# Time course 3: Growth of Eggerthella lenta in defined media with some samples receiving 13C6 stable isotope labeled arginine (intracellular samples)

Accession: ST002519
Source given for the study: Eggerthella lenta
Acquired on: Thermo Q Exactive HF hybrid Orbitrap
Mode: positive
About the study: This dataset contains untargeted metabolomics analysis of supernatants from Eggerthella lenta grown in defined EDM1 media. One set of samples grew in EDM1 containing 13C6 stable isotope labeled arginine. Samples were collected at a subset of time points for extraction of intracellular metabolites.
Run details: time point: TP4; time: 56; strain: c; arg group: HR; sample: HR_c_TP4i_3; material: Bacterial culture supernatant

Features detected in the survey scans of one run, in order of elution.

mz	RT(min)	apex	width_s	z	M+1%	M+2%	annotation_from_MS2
146.9805	1.48	8.2e6	2	-	-	-
158.0273	1.48	6.9e6	16	-	-	-
98.5124	1.51	1.4e6	4	-	-	-
75.0999	1.52	1.3e6	5	-	-	-
97.9689	1.57	8.8e6	25	-	-	-
100.0758	1.57	2.7e6	13	-	-	-
103.9557	1.57	2.0e6	12	-	-	-
223.9886	1.57	1.2e6	78	-	-	-
75.0999	1.61	1.2e6	2	-	-	-
141.9588	1.63	3.6e7	4	-	-	-
144.9823	1.63	1.8e7	7	-	-	-
146.9805	1.63	7.8e6	28	-	-	-
72.0809	1.63	1.2e6	51	-	-	-
195.1231	1.64	2.9e6	7	1	10	-
87.0918	1.68	8.1e5	24	-	-	-
113.9639	1.72	3.7e6	5	-	-	-
100.0758	1.72	2.5e6	6	-	-	-
239.1493	1.72	7.7e5	8	1	12	-
141.9588	1.73	3.7e7	11	-	-	-
75.0999	1.73	1.2e6	11	-	-	-
100.0759	1.73	2.3e6	2	-	-	-
144.9824	1.75	1.6e7	21	-	-	-
139.0504	1.76	3.6e6	4	1	7	-	C6H7N2O2+
256.3002	1.76	2.5e6	2	1	18	-
121.0398	1.76	2.1e6	4	1	6	-	C6H5N2O+
98.5122	1.78	9.8e5	3	-	-	-
113.9639	1.80	3.6e6	3	-	-	-
100.0758	1.82	2.6e6	7	-	-	-
98.5122	1.82	1.2e6	6	-	-	-
158.0273	1.88	7.0e6	6	-	-	-
141.9588	1.91	3.2e7	4	-	-	-
158.0273	1.91	6.0e6	10	-	-	-
123.0999	1.91	4.6e6	4	1	3	-
75.0999	1.96	9.7e5	3	-	-	-
141.9588	1.97	3.1e7	7	-	-	-
158.0273	2.08	6.1e6	13	-	-	-
199.9757	2.08	5.6e6	7	1	3	11
100.0758	2.08	2.5e6	8	-	-	-
103.9557	2.08	1.7e6	6	-	-	-
158.9490	2.08	1.6e6	7	-	-	-
299.9131	2.08	1.1e6	9	1	8	14
130.1593	2.12	7.6e5	12	-	-	-
103.9557	2.20	1.4e6	25	-	-	-
75.0999	2.20	7.6e5	2	-	-	-
75.0999	2.22	7.1e5	6	-	-	-
144.9823	2.28	1.3e7	9	-	-	-
97.9689	2.28	6.3e6	64	-	-	-
146.9805	2.28	5.9e6	9	-	-	-
113.9639	2.28	3.2e6	9	-	-	-
332.3163	2.32	7.0e5	4	1	20	-
144.9823	2.34	1.2e7	4	-	-	-
146.9805	2.34	5.3e6	4	-	-	-
75.0999	2.34	6.7e5	5	-	-	-
141.9588	2.35	2.7e7	6	-	-	-
288.2900	2.35	8.6e5	13	1	15	-
118.0864	2.40	1.6e6	4	-	-	-
144.9823	2.41	1.2e7	5	-	-	-
146.9805	2.41	5.5e6	5	-	-	-
75.0999	2.41	6.8e5	45	-	-	-
72.9373	2.41	6.5e5	13	-	-	-
113.9639	2.43	3.0e6	9	-	-	-
304.2850	2.44	1.9e6	8	1	20	2	C17H38NO3+
130.1593	2.48	3.0e6	5	1	8	-
141.9588	2.49	2.5e7	8	-	-	-
144.9824	2.49	1.2e7	11	-	-	-
146.9806	2.49	5.2e6	11	-	-	-
118.0864	2.49	1.2e6	5	-	-	-
116.0708	2.49	8.1e5	17	-	-	-
141.9589	2.60	2.4e7	5	-	-	-
118.0864	2.60	1.2e6	3	-	-	-
103.9557	2.60	1.1e6	65	-	-	-
288.2902	2.63	1.5e6	5	1	18	-
72.9373	2.66	6.1e5	7	-	-	-
113.9639	2.67	2.8e6	27	-	-	-
77.0390	2.69	6.4e5	9	-	-	-
61.0399	2.69	6.3e5	6	-	-	-
141.9588	2.70	2.6e7	5	-	-	-
144.9824	2.70	1.1e7	24	-	-	-
158.0273	2.70	6.0e6	27	-	-	-
146.9806	2.70	4.8e6	38	-	-	-
87.0918	2.70	6.5e5	9	-	-	-
141.9588	2.74	2.4e7	7	-	-	-
244.2639	2.74	1.7e6	5	1	18	-
158.0273	2.79	6.1e6	5	-	-	-
77.0390	2.79	6.4e5	6	-	-	-
141.9588	2.85	2.5e7	4	-	-	-
114.0915	2.85	6.5e5	209	-	-	-	C6H12NO+
87.0918	2.85	6.4e5	30	-	-	-
72.9373	2.85	6.2e5	29	-	-	-
72.0809	2.89	9.2e5	37	-	-	-
158.0273	2.89	6.1e6	6	-	-	-
329.3167	2.91	6.4e5	5	1	17	-
141.9588	2.98	2.3e7	6	-	-	-
158.0272	2.98	5.6e6	4	-	-	-
77.0390	2.98	6.1e5	12	-	-	-
98.5122	3.01	8.8e5	10	-	-	-
116.0708	3.01	8.0e5	41	-	-	-	C5H9NO2 [M+H]+
118.0864	3.02	1.3e6	25	-	-	-
141.9588	3.04	2.2e7	4	-	-	-
158.0272	3.09	6.0e6	15	-	-	-
